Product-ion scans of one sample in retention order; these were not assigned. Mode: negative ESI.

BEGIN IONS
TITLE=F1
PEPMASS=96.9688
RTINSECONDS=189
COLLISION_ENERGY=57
78.958 100
79.956 5
96.969 15
END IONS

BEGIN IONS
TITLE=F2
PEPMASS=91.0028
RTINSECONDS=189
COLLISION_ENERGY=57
50.862 85
68.738 90
73.415 100
END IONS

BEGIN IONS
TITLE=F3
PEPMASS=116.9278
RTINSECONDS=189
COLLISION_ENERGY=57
55.246 3
58.596 3
92.878 4
99.925 70
116.928 100
END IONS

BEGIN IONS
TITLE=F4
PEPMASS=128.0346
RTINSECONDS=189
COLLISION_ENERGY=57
115.784 61
125.962 63
128.035 100
END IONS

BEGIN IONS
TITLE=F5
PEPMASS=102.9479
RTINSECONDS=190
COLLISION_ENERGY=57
62.509 100
74.307 77
END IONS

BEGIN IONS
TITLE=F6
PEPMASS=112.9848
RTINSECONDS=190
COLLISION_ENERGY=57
56.202 1
68.995 100
112.985 5
END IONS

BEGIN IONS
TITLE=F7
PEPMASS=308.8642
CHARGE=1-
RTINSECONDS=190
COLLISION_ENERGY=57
61.741 99
65.793 97
91.057 81
135.964 91
138.357 91
218.869 100
END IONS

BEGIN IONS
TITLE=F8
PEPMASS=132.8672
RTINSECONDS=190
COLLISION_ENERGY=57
64.196 9
84.880 9
95.442 8
132.867 100
END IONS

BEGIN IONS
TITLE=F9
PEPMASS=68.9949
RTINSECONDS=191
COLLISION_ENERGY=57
68.995 100
END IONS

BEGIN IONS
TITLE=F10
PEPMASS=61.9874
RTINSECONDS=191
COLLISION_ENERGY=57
61.987 100
END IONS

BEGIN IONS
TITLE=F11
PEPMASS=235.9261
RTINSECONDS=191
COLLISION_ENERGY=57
65.026 81
66.613 71
102.948 100
123.946 94
154.494 78
END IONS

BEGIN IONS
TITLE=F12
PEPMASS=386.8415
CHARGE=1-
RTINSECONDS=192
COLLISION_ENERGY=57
66.203 75
68.255 87
73.136 70
77.116 90
78.618 73
154.709 100
194.970 82
220.430 87
241.127 88
END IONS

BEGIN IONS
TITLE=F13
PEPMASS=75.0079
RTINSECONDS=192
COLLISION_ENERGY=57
58.687 20
60.703 18
63.059 19
75.008 100
END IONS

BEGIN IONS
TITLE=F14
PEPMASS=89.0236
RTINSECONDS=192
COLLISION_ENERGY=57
51.334 41
68.375 32
85.114 34
89.023 100
END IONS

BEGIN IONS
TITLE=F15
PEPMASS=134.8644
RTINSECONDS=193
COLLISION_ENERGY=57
52.310 6
66.761 6
74.880 6
134.865 100
END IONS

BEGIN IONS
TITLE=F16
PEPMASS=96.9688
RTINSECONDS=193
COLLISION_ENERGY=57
55.020 3
78.958 100
96.969 10
END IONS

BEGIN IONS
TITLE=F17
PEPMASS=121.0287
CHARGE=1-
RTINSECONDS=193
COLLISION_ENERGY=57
55.790 13
60.566 15
61.679 13
121.029 100
END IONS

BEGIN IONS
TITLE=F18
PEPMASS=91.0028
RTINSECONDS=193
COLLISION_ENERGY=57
61.699 94
69.609 100
79.739 90
END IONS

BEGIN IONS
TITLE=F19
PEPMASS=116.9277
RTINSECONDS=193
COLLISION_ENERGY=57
52.146 4
73.029 6
99.925 71
116.928 100
END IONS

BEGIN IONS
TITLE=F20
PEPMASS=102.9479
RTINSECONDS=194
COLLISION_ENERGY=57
52.410 89
81.001 100
97.747 90
END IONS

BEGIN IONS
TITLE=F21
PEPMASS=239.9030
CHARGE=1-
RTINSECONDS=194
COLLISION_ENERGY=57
83.858 16
104.310 15
176.684 16
181.897 98
183.913 100
212.785 16
END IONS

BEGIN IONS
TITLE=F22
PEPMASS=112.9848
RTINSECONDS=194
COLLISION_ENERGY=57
68.995 100
112.984 3
END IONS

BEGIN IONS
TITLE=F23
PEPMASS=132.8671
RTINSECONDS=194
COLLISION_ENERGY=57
55.322 8
57.902 9
101.314 12
113.284 10
132.867 100
END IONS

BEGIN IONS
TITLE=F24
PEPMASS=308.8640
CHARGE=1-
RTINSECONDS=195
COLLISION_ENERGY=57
57.363 86
111.551 90
118.448 97
131.279 100
END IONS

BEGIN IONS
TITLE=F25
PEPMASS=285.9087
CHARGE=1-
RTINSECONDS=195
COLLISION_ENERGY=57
58.525 64
63.108 70
69.337 72
80.184 77
83.747 63
99.094 74
180.235 66
181.897 100
183.912 65
END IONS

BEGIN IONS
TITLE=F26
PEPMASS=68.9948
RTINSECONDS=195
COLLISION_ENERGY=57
60.861 3
68.995 100
END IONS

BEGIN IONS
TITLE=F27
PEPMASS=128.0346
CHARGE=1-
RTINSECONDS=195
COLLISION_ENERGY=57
73.574 60
78.497 54
81.667 58
118.455 52
128.035 100
END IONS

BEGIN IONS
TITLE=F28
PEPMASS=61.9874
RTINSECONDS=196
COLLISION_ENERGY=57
52.355 2
61.987 100
END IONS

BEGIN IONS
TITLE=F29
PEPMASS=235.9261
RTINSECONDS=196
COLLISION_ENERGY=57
54.196 47
54.678 48
58.459 45
62.010 48
103.920 100
151.547 48
END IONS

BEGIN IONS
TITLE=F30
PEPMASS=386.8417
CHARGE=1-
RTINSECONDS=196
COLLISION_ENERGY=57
51.822 71
56.775 83
73.353 75
97.776 67
104.928 79
206.752 100
336.896 87
END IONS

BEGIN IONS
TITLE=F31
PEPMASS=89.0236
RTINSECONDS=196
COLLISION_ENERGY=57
89.024 100
END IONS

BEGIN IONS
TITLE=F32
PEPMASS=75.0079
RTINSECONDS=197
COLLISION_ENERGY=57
51.420 19
51.454 21
51.812 20
52.253 17
52.659 20
63.972 22
65.555 19
75.008 100
END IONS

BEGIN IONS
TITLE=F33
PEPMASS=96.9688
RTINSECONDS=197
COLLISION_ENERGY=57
54.183 3
68.868 3
78.958 100
93.296 3
96.969 10
END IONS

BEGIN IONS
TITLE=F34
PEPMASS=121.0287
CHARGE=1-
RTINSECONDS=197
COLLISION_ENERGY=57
70.043 11
71.411 13
121.029 100
END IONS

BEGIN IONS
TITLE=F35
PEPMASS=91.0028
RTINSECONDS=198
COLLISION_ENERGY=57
50.825 95
51.994 91
70.913 79
73.712 100
75.232 79
83.009 81
END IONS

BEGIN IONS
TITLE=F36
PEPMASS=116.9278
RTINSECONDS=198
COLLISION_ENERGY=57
50.708 4
51.309 4
53.438 4
63.451 4
66.103 5
99.925 67
116.928 100
END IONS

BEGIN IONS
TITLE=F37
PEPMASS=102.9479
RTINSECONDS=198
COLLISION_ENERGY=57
87.925 100
END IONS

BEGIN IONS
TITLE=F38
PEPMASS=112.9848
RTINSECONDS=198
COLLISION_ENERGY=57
68.995 100
112.985 4
END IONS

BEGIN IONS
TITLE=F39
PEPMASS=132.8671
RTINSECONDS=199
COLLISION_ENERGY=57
106.875 7
132.867 100
END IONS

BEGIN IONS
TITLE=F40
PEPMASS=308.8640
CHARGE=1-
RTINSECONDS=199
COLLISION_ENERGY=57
136.128 77
139.980 75
156.062 71
184.994 100
END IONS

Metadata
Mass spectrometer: Thermo Q Exactive HF hybrid Orbitrap
Study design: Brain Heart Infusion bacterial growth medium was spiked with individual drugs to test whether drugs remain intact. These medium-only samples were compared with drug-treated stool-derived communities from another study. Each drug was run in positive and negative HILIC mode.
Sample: run type: blank
Data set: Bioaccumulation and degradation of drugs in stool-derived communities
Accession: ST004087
